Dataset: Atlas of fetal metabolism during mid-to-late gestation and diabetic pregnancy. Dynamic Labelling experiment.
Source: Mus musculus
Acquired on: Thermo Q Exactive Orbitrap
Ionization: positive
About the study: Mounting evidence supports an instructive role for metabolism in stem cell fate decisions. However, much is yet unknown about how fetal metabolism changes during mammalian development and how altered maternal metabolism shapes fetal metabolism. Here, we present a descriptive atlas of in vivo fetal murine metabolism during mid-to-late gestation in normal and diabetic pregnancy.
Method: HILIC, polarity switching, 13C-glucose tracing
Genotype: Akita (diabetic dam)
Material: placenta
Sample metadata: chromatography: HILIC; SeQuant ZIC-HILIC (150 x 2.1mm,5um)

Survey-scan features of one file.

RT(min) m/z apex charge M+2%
25.20 824.7618 2.4e3 - -
25.26 95.0857 7.1e4 - -
25.26 215.0936 2.5e3 - -
25.26 287.2208 2.1e3 - -
25.32 678.7799 3.2e3 - -
25.32 510.3966 2.4e3 - -
25.32 336.1792 2.1e3 - -
25.37 388.2524 4.0e3 - -
25.37 165.0905 2.3e3 - -
25.37 593.8043 2.2e3 - -
25.43 163.0383 2.2e3 - -
25.49 157.0854 3.1e3 - -
25.49 897.7544 2.7e3 - -
25.49 272.2573 2.6e3 - -
25.55 90.0916 3.3e4 - -
25.55 194.0975 3.2e3 - -
25.55 97.0762 2.4e3 - -
25.60 128.9491 4.0e4 - -
25.60 234.9072 4.4e3 - -
25.60 283.1017 3.1e3 - -
25.60 249.1840 2.8e3 - -
25.66 128.9483 4.0e4 - -
25.66 866.7242 3.5e3 - -
25.66 446.4240 3.4e3 - -
25.66 299.3045 2.8e3 - -
25.66 120.0235 2.6e3 - -
25.66 124.0965 2.5e3 - -
25.72 128.9644 3.7e3 - -
25.72 623.8263 3.7e3 - -
25.72 740.7812 3.4e3 - -
25.72 822.7380 3.3e3 - -
25.72 398.8836 3.2e3 - -
25.72 78.9560 3.0e3 - -
25.72 286.2729 2.6e3 - -
25.72 331.0008 2.5e3 - -
25.78 112.1080 2.9e4 - -
25.78 625.7842 5.3e3 - -
25.78 793.7621 3.7e3 - -
25.78 835.7532 3.0e3 - -
25.78 209.1529 2.4e3 - -
25.78 526.4288 2.4e3 - -
25.78 403.8846 2.4e3 - -
25.78 234.9011 2.4e3 - -
25.78 300.1430 2.3e3 - -
25.78 165.1017 1.9e3 - -
25.83 130.1587 3.9e4 - -
25.83 102.0914 2.7e4 - -
25.83 112.1081 2.4e4 - -
25.83 645.8082 4.3e3 - -
25.83 114.0930 2.9e3 - -
25.83 244.1322 2.8e3 - -
25.83 158.0959 2.8e3 - -
25.83 452.3196 2.6e3 - -
25.83 319.9025 2.5e3 - -
25.89 866.7566 4.1e3 - -
25.89 213.0355 2.9e3 - -
25.89 128.9742 2.9e3 - -
25.89 87.0443 2.7e3 - -
25.89 463.9518 2.6e3 - -
25.89 615.8108 2.5e3 - -
25.89 115.0502 2.3e3 - -
25.95 230.2469 1.9e4 1 -
25.95 112.1239 4.3e3 - -
25.95 700.7632 3.0e3 - -
25.95 212.9351 2.5e3 - -
26.01 130.1586 4.1e4 - -
26.01 128.9678 5.7e3 - -
26.01 950.7356 3.6e3 - -
26.01 88.0396 3.1e3 - -
26.01 141.1382 3.0e3 - -
26.01 855.7619 2.8e3 - -
26.01 255.2306 2.6e3 - -
26.01 268.1031 2.5e3 - -
26.06 550.8356 5.2e3 - -
26.06 687.7989 4.5e3 - -
26.06 932.6991 4.2e3 - -
26.06 762.7624 4.2e3 - -
26.06 81.0451 3.8e3 - -
26.06 157.0855 3.6e3 - -
26.06 143.0809 3.4e3 - -
26.06 132.1015 3.2e3 - -
26.06 824.7636 3.0e3 - -
26.06 537.1639 2.5e3 - -
26.12 234.9072 4.0e3 - -
26.12 123.0914 2.4e3 - -
26.12 707.8083 2.3e3 - -
26.12 200.2003 2.3e3 - -
26.12 214.1792 2.2e3 - -
26.18 141.1130 1.6e4 - -
26.18 404.4332 4.2e3 - -
26.18 96.0786 3.8e3 - -
26.18 813.7716 3.8e3 - -
26.18 103.9557 2.8e3 - -
26.18 140.0697 2.4e3 - -
26.24 90.0916 3.4e4 - -
26.24 128.9689 6.2e3 - -
26.24 396.8470 3.9e3 - -
26.24 181.0965 2.6e3 - -
26.24 314.1779 2.6e3 - -
26.24 194.0974 2.5e3 - -
26.24 97.0399 2.2e3 - -
26.29 112.1244 5.0e3 - -
26.29 634.8173 4.3e3 - -
26.29 412.3194 2.6e3 - -
26.29 253.1785 2.3e3 - -
26.29 188.0264 2.2e3 - -
26.29 398.8830 2.0e3 - -
26.35 95.0857 7.9e4 - -
26.35 234.9291 4.4e3 - -
26.35 206.0663 2.6e3 - -
26.35 593.8029 2.5e3 - -
26.41 519.8364 7.7e3 - -
26.41 751.7722 4.4e3 - -
26.41 171.1010 3.6e3 - -
26.41 848.7174 3.5e3 - -
26.41 689.7714 3.4e3 - -
26.41 136.1119 3.4e3 - -
26.41 665.8172 3.0e3 - -
26.41 156.1014 2.7e3 - -
26.46 128.9484 4.6e4 - -
26.46 102.0914 2.7e4 - -
26.46 729.7898 4.0e3 - -
26.46 581.8353 3.8e3 - -
26.46 185.1530 3.5e3 - -
26.46 990.7545 2.6e3 - -
26.52 793.7635 3.7e3 - -
26.52 321.0396 3.7e3 - -
26.52 287.2205 2.1e3 - -
26.58 202.2158 7.8e3 - -
26.58 128.9650 5.8e3 - -
26.58 884.7895 3.4e3 - -
26.58 529.9227 2.6e3 - -
26.58 280.1612 2.6e3 - -
26.64 130.1586 5.1e4 - -
26.64 718.7996 3.9e3 - -
26.64 128.8362 3.0e3 - -
26.64 393.4425 2.7e3 - -
26.69 128.9484 4.2e4 - -
26.69 815.7445 4.3e3 - -
26.69 138.0906 2.5e3 - -
26.69 272.2572 2.3e3 - -
26.75 709.7810 5.1e3 - -
26.75 740.7810 4.4e3 - -
26.75 103.9557 2.5e3 - -
26.75 554.8122 2.3e3 - -
26.81 824.7616 3.5e3 - -
26.81 124.0965 2.5e3 - -
26.86 304.2987 5.0e3 - -
26.86 447.3452 3.3e3 - -
26.86 566.8025 2.3e3 - -
26.86 132.0649 2.3e3 - -
26.86 140.0698 2.2e3 - -
26.86 225.1840 2.2e3 - -
26.92 762.7625 3.1e3 - -
26.92 128.9747 2.3e3 - -
26.98 130.1587 5.8e4 - -
26.98 625.7998 5.1e3 - -
26.98 150.0908 2.6e3 - -
26.98 120.0555 2.5e3 - -
26.98 223.1685 2.3e3 - -
26.98 198.1846 2.3e3 - -
26.98 187.0959 2.2e3 - -
26.98 137.0246 2.0e3 - -
27.04 225.1227 2.4e3 - -
27.04 136.1119 2.3e3 - -
27.09 182.0841 2.8e3 - -
27.15 460.8388 2.8e3 - -
27.15 209.1529 2.4e3 - -
27.15 146.1645 2.3e3 - -
27.15 526.4289 2.1e3 - -
27.21 112.1150 4.5e4 - -
27.21 448.8485 3.0e3 - -
27.21 138.0657 3.0e3 - -
27.21 771.7818 2.8e3 - -
27.21 432.2781 2.4e3 - -
27.21 90.0552 2.2e3 - -
27.27 95.0857 7.9e4 - -
27.27 888.7370 3.1e3 - -
27.27 169.0884 2.3e3 - -
27.27 72.0448 2.2e3 - -
27.32 169.1330 2.5e3 - -
27.32 285.1796 2.4e3 - -
27.32 141.0655 2.0e3 - -
27.38 185.1531 3.0e3 - -
27.38 132.0649 2.1e3 - -
27.44 143.0392 2.8e3 - -
27.44 283.2814 2.6e3 - -
27.44 283.1018 2.4e3 - -
27.50 157.1218 2.6e3 - -
27.50 336.1790 2.2e3 - -
27.50 164.1357 2.0e3 - -
27.55 112.1081 3.1e4 - -
27.55 112.1231 6.2e3 - -
27.55 174.1847 2.9e3 - -
27.55 361.0319 2.1e3 - -
27.61 255.2308 2.4e3 - -
